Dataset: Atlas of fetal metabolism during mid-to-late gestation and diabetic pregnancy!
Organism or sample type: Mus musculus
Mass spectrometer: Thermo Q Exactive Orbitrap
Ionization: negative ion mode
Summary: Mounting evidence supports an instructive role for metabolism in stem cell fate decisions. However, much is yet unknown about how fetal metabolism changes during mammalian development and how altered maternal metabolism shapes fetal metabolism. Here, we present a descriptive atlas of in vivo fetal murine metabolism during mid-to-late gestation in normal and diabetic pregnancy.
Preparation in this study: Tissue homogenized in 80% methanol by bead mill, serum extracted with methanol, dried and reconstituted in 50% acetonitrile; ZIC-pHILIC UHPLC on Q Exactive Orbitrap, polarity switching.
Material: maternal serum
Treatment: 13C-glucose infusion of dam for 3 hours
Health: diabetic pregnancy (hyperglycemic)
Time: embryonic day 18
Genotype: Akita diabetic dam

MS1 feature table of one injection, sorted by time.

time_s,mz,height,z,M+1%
840,318.8565,9.4e5,-,-
871,94.9790,1.5e6,-,-
878,166.0527,1.1e6,-,-
896,94.9790,1.6e6,-,-
896,166.0527,1.1e6,-,-
896,172.9564,6.3e5,-,-
962,100.9840,1.2e6,-,-
973,144.9738,6.3e5,-,-
993,122.9798,7.3e5,-,-
993,122.9502,7.3e5,-,-
993,188.9645,6.4e5,-,-
997,82.9730,1.0e6,-,-
997,100.9946,7.3e5,-,-
999,228.9305,1.0e8,1,2
999,122.9659,9.5e7,1,1
999,206.9485,2.9e7,1,2
999,162.9584,2.8e7,1,1
999,140.9764,2.3e7,1,1
999,506.8294,1.1e7,1,7
999,171.9588,7.9e6,1,2
999,484.8478,3.7e6,1,6
999,277.9234,3.6e6,1,3
999,145.9818,2.7e6,-,-
999,718.7576,2.5e6,1,9
999,559.8115,1.9e6,1,5
999,237.9308,1.7e6,-,-
999,96.9866,1.7e6,-,-
999,579.8071,1.6e6,1,10
999,246.9412,1.4e6,-,-
999,401.3677,1.3e6,-,-
999,188.9082,1.1e6,-,-
999,343.8947,1.1e6,-,-
999,685.7702,1.0e6,-,-
999,189.0058,9.1e5,-,-
999,632.7888,9.0e5,1,7
999,187.9538,8.5e5,1,23
999,253.9259,8.2e5,-,-
999,526.8247,7.2e5,-,-
999,652.7859,7.1e5,-,-
999,188.9467,7.0e5,-,-
999,100.9723,6.7e5,-,-
999,295.4038,6.2e5,-,-
999,101.0104,6.2e5,-,-
1003,188.9377,1.1e8,1,2
1003,294.9022,6.6e7,1,3
1003,100.9839,5.6e7,1,1
1003,400.8659,5.6e7,1,5
1003,334.8947,5.2e7,1,4
1003,166.9558,3.6e7,1,2
1003,184.9663,2.4e7,1,2
1003,347.8841,1.9e7,1,5
1003,440.8583,1.7e7,1,5
1003,312.9128,1.6e7,1,4
1003,367.8802,1.5e7,1,5
1003,144.9737,1.3e7,1,2
1003,272.9206,1.0e7,1,4
1003,612.7934,9.6e6,1,8
1003,824.7216,4.7e6,1,10
1003,546.8219,4.6e6,1,6
1003,378.8842,3.4e6,1,4
1003,268.9232,2.8e6,-,-
1003,930.6856,2.0e6,1,12
1003,314.8984,1.9e6,-,-
1003,348.3858,1.7e6,2,57
1003,356.9024,1.6e6,1,6
1003,99.9999,1.6e6,-,-
1003,665.7754,1.5e6,1,8
1003,165.9717,1.3e6,-,-
1003,368.3819,1.3e6,2,55
1003,453.8478,9.4e5,-,-
1003,183.9824,8.7e5,-,-
1003,122.9291,7.0e5,-,-
1003,228.9186,6.7e5,-,-
1006,80.0101,1.3e6,-,-
1006,122.9809,1.2e6,-,-
1006,188.9664,1.1e6,-,-
1006,228.9676,8.5e5,-,-
1006,123.0027,7.7e5,-,-
1006,188.8702,6.2e5,-,-
1009,416.8399,8.5e6,1,5
1009,456.8323,3.1e6,-,-
1009,355.8712,3.0e6,-,-
1009,408.8530,2.6e6,-,-
1009,522.8034,2.2e6,-,-
1009,375.8672,2.0e6,1,15
1009,628.7675,1.7e6,-,-
1009,562.7956,1.1e6,-,-
1009,500.8218,1.0e6,-,-
1009,840.6954,9.3e5,-,-
1009,122.9306,7.0e5,-,-
1009,189.0083,6.5e5,-,-
1012,244.9045,1.9e7,1,2
1012,310.8762,1.4e7,1,3
1012,350.8684,8.8e6,1,3
1012,288.8944,3.3e6,-,-
1012,394.8580,9.0e5,-,-
1012,372.8762,7.6e5,-,-
1012,516.7953,6.8e5,-,-
1012,328.8864,6.7e5,-,-
1016,204.9118,3.5e7,1,2
1016,138.9398,2.6e7,1,1
1016,326.8499,6.9e6,-,-
1016,366.8422,3.9e6,-,-
1016,432.8135,3.4e6,-,-
1016,448.7875,2.1e6,-,-
1016,222.9224,1.0e6,-,-
1016,178.9324,9.4e5,-,-
1016,328.8476,8.2e5,-,-
1016,388.8502,8.2e5,-,-
1016,187.9328,7.9e5,-,-
1016,410.8319,6.8e5,-,-
1019,182.9298,1.6e7,1,2
1019,260.8785,1.1e7,1,2
1019,200.9404,5.0e6,-,-
1019,342.8237,5.0e6,1,3
1019,156.9504,3.5e6,-,-
1019,304.8682,3.2e6,-,-
1019,382.8162,2.2e6,-,-
1019,464.7611,1.6e6,-,-
1019,404.8239,1.2e6,-,-
1019,426.8055,7.4e5,-,-
1019,161.9558,6.4e5,-,-
1022,220.8859,2.8e7,1,2
1022,72.9681,1.5e7,-,-
1022,276.8524,7.9e6,1,2
1022,320.8419,5.6e6,1,4
1022,358.7978,4.3e6,1,3
1022,282.8864,1.8e6,-,-
1022,398.7899,1.5e6,-,-
1022,480.7352,1.2e6,-,-
1022,442.7796,9.5e5,-,-
1022,238.8964,7.0e5,-,-
1022,382.8421,6.9e5,-,-
1022,116.9713,6.9e5,-,-
1026,420.7979,2.2e6,-,-
1026,458.7535,1.3e6,-,-
1026,414.7639,1.2e6,-,-
1026,496.7090,9.3e5,-,-
1026,520.7532,7.7e5,-,-
1029,116.9579,6.0e7,1,1
1029,236.8598,3.5e7,1,2
1029,198.9038,2.8e7,1,2
1029,160.9478,2.6e7,1,2
1029,154.9138,2.0e7,1,1
1029,72.9681,1.5e7,-,-
1029,336.8160,9.8e6,1,4
1029,298.8602,5.5e6,1,4
1029,292.8264,5.4e6,1,2
1029,139.9738,4.5e6,-,-
1029,216.9144,4.3e6,1,2
1029,436.7715,3.8e6,1,5
1029,95.9841,3.7e6,-,-
1029,260.9045,3.3e6,1,3
1029,374.7716,2.9e6,1,4
1029,254.8705,2.7e6,1,3
1029,398.8158,1.8e6,1,5
1029,172.9244,1.4e6,-,-
1029,474.7272,1.2e6,1,6
1029,536.7272,1.1e6,1,6
1029,74.9663,1.1e6,-,-
1029,430.7375,7.2e5,-,-
1029,512.6825,6.2e5,-,-
1032,116.9912,6.7e5,-,-
1039,72.9682,8.1e6,-,-
1071,94.9914,6.4e5,-,-
1075,94.9790,1.5e6,-,-
1100,94.9914,7.0e5,-,-
1114,166.0528,8.8e5,-,-
1154,94.9914,7.4e5,-,-
1179,166.0528,1.0e6,-,-
1190,94.9914,7.7e5,-,-
1207,94.9914,8.0e5,-,-
1218,94.9791,1.3e6,-,-
1249,94.9914,7.9e5,-,-
1267,166.0528,1.1e6,-,-
1267,94.9914,8.1e5,-,-
1316,166.0527,1.2e6,-,-
1377,94.9790,2.1e6,-,-
1384,172.9563,6.2e5,-,-
1412,94.9790,2.7e6,-,-
1422,166.0527,2.0e6,-,-
1480,166.0527,2.1e6,-,-
1494,166.0527,2.1e6,-,-
1518,166.0527,2.3e6,-,-
1526,343.9932,1.4e6,1,11
1529,166.0527,2.4e6,-,-
1575,166.0527,2.5e6,-,-
1607,166.0527,2.6e6,-,-
1631,166.0527,2.7e6,-,-
